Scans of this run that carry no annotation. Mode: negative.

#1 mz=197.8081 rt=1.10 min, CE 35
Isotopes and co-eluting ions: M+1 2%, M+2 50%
Product m/z: 160.8414 162.8383 197.8070
abundance: 40 100 16

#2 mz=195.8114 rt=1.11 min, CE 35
Product m/z: 160.8414 195.8102
abundance: 100 11

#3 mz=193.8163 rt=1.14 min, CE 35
Product m/z: 75.0083 135.0294 158.8459 193.8147
abundance: 10 4 100 11

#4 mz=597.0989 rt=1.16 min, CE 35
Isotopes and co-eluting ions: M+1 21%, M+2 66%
Product m/z: 92.9274
abundance: 100

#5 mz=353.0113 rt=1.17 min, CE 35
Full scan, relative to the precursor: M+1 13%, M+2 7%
Product m/z: 114.9510 138.9509 165.9617 167.9774 183.9722 211.9669 237.0350 265.0297 309.0197 353.0093
abundance: 50 15 17 15 28 23 31 100 30 18

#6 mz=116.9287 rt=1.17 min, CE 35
Product m/z: 73.0290 99.9252 116.9279
abundance: 8 100 55

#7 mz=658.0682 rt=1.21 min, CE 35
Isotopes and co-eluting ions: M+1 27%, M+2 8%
Product m/z: 184.9408 200.9720 212.0243 227.9829 245.9933 256.0140 300.0038 343.9933
abundance: 7 5 19 9 8 26 39 100

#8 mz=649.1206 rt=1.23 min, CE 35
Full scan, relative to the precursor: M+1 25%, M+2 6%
Product m/z: 114.0555 154.0478 223.0691 225.0848 269.0743 291.0823 313.0642 331.0017 357.0278 374.9911
abundance: 9 14 7 34 11 28 100 25 72 34

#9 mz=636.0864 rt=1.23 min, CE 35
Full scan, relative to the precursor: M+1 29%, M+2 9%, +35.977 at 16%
Product m/z: 184.9408 200.9721 212.0244 227.9829 245.9932 256.0141 300.0039 343.9934
abundance: 8 7 23 10 11 29 41 100

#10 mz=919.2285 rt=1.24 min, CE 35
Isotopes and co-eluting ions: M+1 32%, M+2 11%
Product m/z: 159.1133 273.0720 291.0571 291.0828 335.0467 627.1375
abundance: 4 6 18 54 100 24

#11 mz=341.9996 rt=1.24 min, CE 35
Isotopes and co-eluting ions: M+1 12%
Product m/z: 139.9636 154.9870 182.9456 198.9767 201.9637 210.0291 224.9798 243.9979 254.0189 298.0084
abundance: 41 53 53 81 50 100 42 45 61 48

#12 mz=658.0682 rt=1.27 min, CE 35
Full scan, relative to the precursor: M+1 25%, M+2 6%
Product m/z: 184.9409 200.9721 212.0244 227.9830 245.9935 256.0142 300.0040 343.9935
abundance: 7 5 19 9 9 27 39 100

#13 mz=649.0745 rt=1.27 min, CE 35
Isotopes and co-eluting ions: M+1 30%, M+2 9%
Product m/z: 154.0478 225.0848 266.9961 269.0743 291.0823 313.0641 331.0016 356.9916 357.0279 374.9911
abundance: 13 36 12 11 14 100 54 13 35 74

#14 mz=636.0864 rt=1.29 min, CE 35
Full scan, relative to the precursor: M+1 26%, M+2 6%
Product m/z: 184.9409 200.9721 212.0244 227.9830 245.9933 256.0141 274.0246 300.0040 343.9935
abundance: 8 8 22 10 11 30 4 42 100

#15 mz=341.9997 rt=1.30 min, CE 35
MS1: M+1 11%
Product m/z: 139.9637 140.9714 154.9872 182.9455 198.9768 210.0290 224.9797 243.9980 254.0188 298.0085
abundance: 63 50 70 70 97 100 45 44 66 64

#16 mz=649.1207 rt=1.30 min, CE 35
Product m/z: 114.0555 154.0478 225.0848 269.0743 291.0824 313.0642 331.0017 356.9915 357.0279 374.9911
abundance: 8 14 32 11 17 100 45 9 42 65

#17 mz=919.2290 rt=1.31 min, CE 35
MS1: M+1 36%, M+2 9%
Product m/z: 159.1131 273.0715 291.0565 291.0822 335.0459 627.1364
abundance: 5 7 19 63 100 27

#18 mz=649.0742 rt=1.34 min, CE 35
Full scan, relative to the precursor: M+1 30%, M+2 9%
Product m/z: 114.0554 154.0477 225.0846 269.0741 291.0822 313.0640 331.0014 356.9914 357.0277 374.9909
abundance: 8 14 32 11 11 100 58 8 27 80

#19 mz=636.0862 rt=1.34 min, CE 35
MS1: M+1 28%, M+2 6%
Product m/z: 184.9408 200.9721 212.0243 227.9829 245.9934 256.0141 300.0040 343.9935
abundance: 8 6 21 9 10 27 40 100

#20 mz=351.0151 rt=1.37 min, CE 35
Product m/z: 112.9558 136.9558 165.9822 181.9772 209.9721 235.0402 263.0350 264.0343 307.0254 351.0149
abundance: 47 14 16 27 25 32 100 16 32 25

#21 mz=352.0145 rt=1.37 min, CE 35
Product m/z: 113.9549 114.9511 156.9617 167.9777 183.9725 211.9674 237.0356 264.0344 265.0303 309.0205
abundance: 22 53 15 16 29 22 33 45 100 29

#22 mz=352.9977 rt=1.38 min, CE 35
Product m/z: 114.9510 138.9510 156.9615 165.9618 167.9774 183.9723 211.9670 237.0351 265.0298 309.0198
abundance: 49 15 14 15 14 28 27 32 100 29

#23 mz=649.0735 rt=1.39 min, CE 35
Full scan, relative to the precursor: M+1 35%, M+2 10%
Product m/z: 114.0555 154.0478 225.0848 269.0743 291.0824 313.0642 331.0017 353.0093 357.0279 374.9911
abundance: 8 13 33 10 7 100 66 7 19 89

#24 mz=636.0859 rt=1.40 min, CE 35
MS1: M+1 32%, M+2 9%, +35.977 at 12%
Product m/z: 184.9409 200.9720 212.0244 227.9830 245.9934 256.0141 274.0246 300.0041 343.9936
abundance: 9 8 22 9 11 30 4 40 100

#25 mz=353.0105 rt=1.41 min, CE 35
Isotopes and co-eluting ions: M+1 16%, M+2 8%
Product m/z: 114.9510 156.9615 165.9617 167.9774 183.9722 211.9670 237.0350 265.0297 309.0197 353.0093
abundance: 48 15 14 13 26 23 30 100 32 20

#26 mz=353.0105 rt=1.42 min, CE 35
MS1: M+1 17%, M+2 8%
Product m/z: 114.9511 115.9510 183.9726 184.9729 212.9682 238.0371 265.0304 266.0320 267.0271 310.0224
abundance: 43 28 15 14 19 25 17 100 14 38

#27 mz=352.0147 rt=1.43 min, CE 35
Product m/z: 113.9549 114.9511 138.9510 165.9619 183.9725 211.9673 237.0354 264.0343 265.0302 309.0205
abundance: 24 56 18 18 27 28 31 53 100 33

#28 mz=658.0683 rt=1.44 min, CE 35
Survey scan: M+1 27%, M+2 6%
Product m/z: 184.9408 200.9720 212.0243 227.9829 245.9934 256.0141 300.0040 343.9935
abundance: 6 5 19 9 9 26 37 100

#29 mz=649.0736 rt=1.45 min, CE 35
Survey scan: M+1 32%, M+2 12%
Product m/z: 114.0554 154.0478 223.0690 225.0847 269.0743 313.0643 331.0016 353.0094 357.0276 374.9910
abundance: 9 12 6 30 10 100 69 8 9 98

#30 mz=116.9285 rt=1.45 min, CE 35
Product m/z: 99.9252 116.9279
abundance: 100 58

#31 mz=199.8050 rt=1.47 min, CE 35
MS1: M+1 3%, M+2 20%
Product m/z: 41.9065 50.9967 93.9090 114.9512 115.9510 155.0331 162.8384 164.8354 186.0037 199.8041
abundance: 4 5 5 9 8 5 100 80 5 22

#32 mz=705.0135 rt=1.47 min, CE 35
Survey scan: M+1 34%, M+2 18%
Product m/z: 114.9513 207.0249 225.0356 251.0148 281.0250 295.0047 369.0048
abundance: 8 4 6 21 5 4 100

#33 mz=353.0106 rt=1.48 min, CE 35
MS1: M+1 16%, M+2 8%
Product m/z: 114.9510 138.9509 165.9618 167.9774 183.9723 211.9670 237.0350 265.0298 309.0198 353.0093
abundance: 52 15 16 15 29 27 34 100 33 20

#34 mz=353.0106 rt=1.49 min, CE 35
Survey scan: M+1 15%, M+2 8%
Product m/z: 114.9512 115.9510 124.1214 184.9729 212.9683 238.0370 265.0305 266.0322 267.0272 310.0222
abundance: 38 26 35 18 15 24 17 100 15 37

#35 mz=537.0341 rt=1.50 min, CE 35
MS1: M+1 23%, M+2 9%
Product m/z: 114.9510 156.9615 167.9773 183.9722 207.0245 209.0038 225.0351 251.0142 281.0244 369.0040
abundance: 18 9 12 8 9 7 15 47 8 100

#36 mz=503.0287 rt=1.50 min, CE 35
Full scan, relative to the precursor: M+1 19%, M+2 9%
Product m/z: 167.0203 251.0142 335.0463
abundance: 100 4 6

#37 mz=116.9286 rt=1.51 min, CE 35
Product m/z: 99.9252 116.9279
abundance: 100 58

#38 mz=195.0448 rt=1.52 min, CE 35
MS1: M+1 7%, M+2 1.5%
Product m/z: 60.0530 61.0592 87.0416 88.0145 88.0478 89.0208 89.0541 112.0145 113.0207 114.0269
abundance: 27 24 20 48 57 100 25 35 84 59

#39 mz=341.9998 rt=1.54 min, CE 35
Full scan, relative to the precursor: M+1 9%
Product m/z: 139.9637 140.9715 154.9872 182.9454 198.9767 210.0291 243.9981 254.0189 298.0090 341.9984
abundance: 43 33 47 55 65 100 47 58 44 42

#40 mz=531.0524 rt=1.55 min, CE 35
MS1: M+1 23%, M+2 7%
Product m/z: 88.0478 89.0208 112.0145 113.0208 114.0270 195.0439 265.0298 309.0198 353.0094
abundance: 5 7 10 25 21 100 11 6 6

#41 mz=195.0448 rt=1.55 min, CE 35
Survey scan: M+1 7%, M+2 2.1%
Product m/z: 88.0145 88.0479 89.0180 89.0208 89.0512 90.0241 90.0574 113.0178 114.0241 115.0303
abundance: 34 25 36 69 47 70 23 34 100 66

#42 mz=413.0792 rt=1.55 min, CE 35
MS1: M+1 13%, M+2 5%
Product m/z: 88.0146 88.0478 89.0208 112.0145 113.0207 114.0269 195.0439
abundance: 7 8 14 17 45 38 100

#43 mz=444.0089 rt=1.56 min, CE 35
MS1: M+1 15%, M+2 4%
Product m/z: 133.9967 159.9759 160.9837 176.0374 178.0530 203.9655 204.9732 222.0426 266.0322 292.0117
abundance: 42 100 17 17 75 33 27 13 36 15

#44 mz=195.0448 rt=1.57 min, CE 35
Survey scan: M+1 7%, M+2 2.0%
Product m/z: 60.0529 88.0478 89.0208 90.0188 91.0250 112.0145 113.0205 114.0270 115.0248 116.0312
abundance: 39 77 100 42 52 32 56 43 53 32

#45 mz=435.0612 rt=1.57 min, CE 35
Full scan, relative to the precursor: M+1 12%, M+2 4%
Product m/z: 89.0208 112.0145 113.0207 114.0270 168.9583 195.0439 212.9812 213.0146 241.0095 256.9710
abundance: 22 16 42 34 18 100 11 11 17 18

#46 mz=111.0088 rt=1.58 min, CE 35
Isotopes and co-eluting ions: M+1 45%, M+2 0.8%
Product m/z: 41.0028 41.9981 43.0185 53.9543 67.0185 111.0081
abundance: 100 8 12 4 81 71

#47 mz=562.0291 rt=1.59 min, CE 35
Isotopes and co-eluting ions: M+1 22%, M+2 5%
Product m/z: 113.0207 184.9408 195.0440 200.9721 212.0244 227.9830 245.9934 256.0141 300.0040 343.9935
abundance: 7 10 27 8 31 11 12 36 44 100

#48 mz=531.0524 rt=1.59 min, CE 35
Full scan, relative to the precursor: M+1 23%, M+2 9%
Product m/z: 88.0478 89.0208 112.0145 113.0207 114.0270 115.0303 195.0439 196.0474 266.0316 354.0112
abundance: 5 8 9 25 19 5 100 31 7 5

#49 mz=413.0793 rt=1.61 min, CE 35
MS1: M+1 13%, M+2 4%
Product m/z: 88.0146 88.0478 89.0208 112.0145 113.0207 114.0270 132.0375 195.0439
abundance: 7 9 15 17 45 36 4 100

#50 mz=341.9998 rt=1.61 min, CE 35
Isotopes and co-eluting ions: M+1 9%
Product m/z: 139.9636 140.9715 154.9870 182.9456 198.9768 201.9637 210.0291 224.9801 254.0188 298.0088
abundance: 46 42 69 60 92 46 100 35 69 55

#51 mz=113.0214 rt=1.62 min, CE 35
Product m/z: 44.9977 68.9953
abundance: 16 100

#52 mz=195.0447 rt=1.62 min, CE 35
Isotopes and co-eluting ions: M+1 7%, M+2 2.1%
Product m/z: 60.0530 61.0593 87.0416 88.0146 88.0478 89.0208 89.0541 112.0145 113.0207 114.0270
abundance: 26 21 19 48 55 100 25 39 92 63

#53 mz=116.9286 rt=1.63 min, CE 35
Product m/z: 99.9252 116.9279
abundance: 100 56

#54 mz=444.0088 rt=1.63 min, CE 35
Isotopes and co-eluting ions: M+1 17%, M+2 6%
Product m/z: 133.9967 159.9759 160.9837 176.0374 178.0530 203.9655 204.9733 222.0427 266.0322 292.0117
abundance: 41 100 18 14 78 34 28 13 34 16

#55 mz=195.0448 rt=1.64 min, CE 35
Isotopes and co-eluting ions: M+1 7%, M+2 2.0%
Product m/z: 88.0146 88.0479 89.0208 89.0512 90.0242 113.0178 114.0240 115.0303 128.0347 160.8412
abundance: 60 36 100 62 95 43 91 94 61 40

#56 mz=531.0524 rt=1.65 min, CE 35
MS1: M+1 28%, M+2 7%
Product m/z: 89.0208 112.0145 113.0207 114.0270 195.0439 265.0298 309.0197 353.0093
abundance: 7 8 22 21 100 9 7 5

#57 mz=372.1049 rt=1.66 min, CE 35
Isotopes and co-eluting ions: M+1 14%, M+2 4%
Product m/z: 128.0346
abundance: 100

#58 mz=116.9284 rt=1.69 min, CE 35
Product m/z: 99.9252 116.9279
abundance: 100 62

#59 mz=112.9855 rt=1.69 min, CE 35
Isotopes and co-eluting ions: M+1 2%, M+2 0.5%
Product m/z: 68.9953
abundance: 100

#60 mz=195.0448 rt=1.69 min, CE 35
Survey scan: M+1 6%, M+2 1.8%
Product m/z: 60.0529 61.0592 87.0415 88.0145 88.0478 89.0208 89.0541 112.0144 113.0207 114.0269
abundance: 28 23 18 47 54 100 27 37 93 60

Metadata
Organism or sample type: Homo sapiens
Acquired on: Thermo Orbitrap Fusion Lumos Tribrid
Preparation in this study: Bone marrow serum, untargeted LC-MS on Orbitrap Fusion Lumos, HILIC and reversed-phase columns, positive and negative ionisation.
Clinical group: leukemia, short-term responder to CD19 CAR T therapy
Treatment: CD19 CAR T cell therapy
Time: day 28 after CAR T infusion
Material: bone marrow serum
Method: reversed-phase negative
Study: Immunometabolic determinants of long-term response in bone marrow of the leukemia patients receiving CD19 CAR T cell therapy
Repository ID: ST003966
